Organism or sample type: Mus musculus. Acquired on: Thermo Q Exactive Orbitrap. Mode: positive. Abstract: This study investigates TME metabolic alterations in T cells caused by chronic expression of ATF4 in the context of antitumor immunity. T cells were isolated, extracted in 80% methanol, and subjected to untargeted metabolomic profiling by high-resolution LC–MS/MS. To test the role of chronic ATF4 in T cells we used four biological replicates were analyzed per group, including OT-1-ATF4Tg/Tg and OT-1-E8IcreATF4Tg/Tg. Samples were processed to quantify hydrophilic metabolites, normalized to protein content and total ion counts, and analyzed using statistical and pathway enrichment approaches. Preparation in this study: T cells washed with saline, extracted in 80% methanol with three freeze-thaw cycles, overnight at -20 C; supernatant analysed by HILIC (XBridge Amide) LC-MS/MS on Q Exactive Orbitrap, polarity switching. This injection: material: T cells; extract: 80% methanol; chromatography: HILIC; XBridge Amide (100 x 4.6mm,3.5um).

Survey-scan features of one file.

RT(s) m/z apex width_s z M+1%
569 79.9896 1.2e6 37 - -
571 90.0549 2.4e6 7 - -
578 90.0549 7.6e6 7 - -
579 116.0705 2.4e6 54 - -
581 146.1650 7.5e6 30 1 0
581 110.0270 6.1e6 20 1 2
583 90.0549 1.2e7 8 - -
583 158.1650 7.1e5 98 - -
586 81.0447 1.7e6 91 - -
588 132.0660 2.1e7 20 1 5
588 90.0549 1.4e7 8 1 0
588 60.0558 2.2e6 25 - -
589 105.0422 5.7e5 12 - -
591 60.0559 1.8e6 10 - -
591 90.0912 1.0e6 25 - -
591 123.0552 7.4e5 37 - -
594 76.0756 1.4e6 5 - -
598 132.0767 1.7e7 22 1 4
599 162.1122 1.5e7 17 1 7
599 194.9664 7.2e5 15 1 4
603 120.0654 3.5e6 20 1 4
605 76.0756 6.2e6 12 1 3
605 83.0603 3.9e6 17 - -
605 151.1439 3.5e6 10 1 6
610 146.0922 7.4e6 15 1 5
611 217.1292 8.9e5 12 1 8
613 129.0658 1.9e6 13 1 5
615 90.0549 1.1e7 17 - -
615 104.0705 3.2e6 7 - -
616 308.0905 2.5e7 18 1 11
616 166.0860 5.5e6 122 - -
616 83.0603 4.6e6 30 - -
616 76.0393 2.8e6 17 - -
616 346.0461 2.0e6 18 1 12
616 86.0963 1.9e6 47 - -
616 330.0722 1.5e6 22 1 10
616 615.1730 8.0e5 15 - -
618 148.0602 7.3e7 10 1 6
618 171.0762 5.7e5 22 - -
620 90.0549 1.2e7 10 - -
620 164.1279 1.6e6 13 1 7
620 131.1178 1.3e6 7 - -
621 147.0763 2.9e6 5 1 5
623 76.0393 2.8e6 17 1 2
626 148.0602 6.5e7 10 1 6
626 130.0499 5.4e6 22 1 5
628 258.1098 1.7e7 24 1 9
628 104.0705 5.9e6 15 1 4
630 86.0964 1.9e6 79 - -
630 120.0654 6.6e5 14 - -
631 123.0552 7.4e5 34 - -
633 147.0763 6.7e6 13 1 6
635 116.0706 2.3e6 22 - -
635 106.0862 9.8e5 14 1 3
635 104.1069 9.0e5 27 - -
635 125.0709 6.5e5 139 - -
635 105.0423 6.2e5 39 - -
636 296.0653 1.5e6 20 1 9
636 280.0914 9.0e5 17 1 8
642 134.0445 4.7e6 17 1 4
642 123.0552 7.5e5 20 - -
642 105.0423 5.8e5 12 1 7
643 118.0862 9.4e6 29 - -
643 106.0498 3.0e6 17 1 3
645 133.1049 2.4e6 17 - -
645 150.0582 1.4e6 86 - -
645 171.0164 9.1e5 12 1 4
647 133.0606 2.7e7 13 1 0
647 146.1650 5.4e6 15 - -
647 116.0706 1.9e6 8 - -
647 134.0638 1.2e6 15 1 11
648 146.1174 4.3e6 14 1 8
648 90.0549 2.8e6 25 - -
648 124.0869 1.2e6 135 1 7
648 76.0757 6.1e5 20 1 3
652 83.0603 3.8e6 7 - -
652 216.0629 2.1e6 19 1 5
652 146.0811 9.3e5 103 - -
653 132.1018 3.3e7 7 - -
653 118.0862 8.4e6 7 - -
653 116.0706 1.6e6 7 - -
653 625.1137 1.0e6 15 1 21
653 608.0879 9.6e5 15 1 19
653 74.0964 6.2e5 39 1 5
657 176.1028 6.6e5 19 1 6
658 133.1051 2.2e6 14 - -
660 166.0861 4.7e6 14 - -
660 146.0810 9.7e5 45 - -
662 118.0862 8.7e6 34 - -
662 123.0552 7.0e5 7 - -
664 105.0423 6.3e5 26 - -
665 132.1018 3.6e7 34 - -
665 83.0604 3.4e6 15 - -
665 79.9896 2.0e6 64 - -
665 171.1490 1.1e6 49 - -
672 146.1650 7.9e6 25 1 7
674 79.9896 7.8e6 8 - -
675 83.0603 3.8e6 20 - -
677 112.8957 1.2e6 8 - -
679 174.8863 1.5e6 13 - -
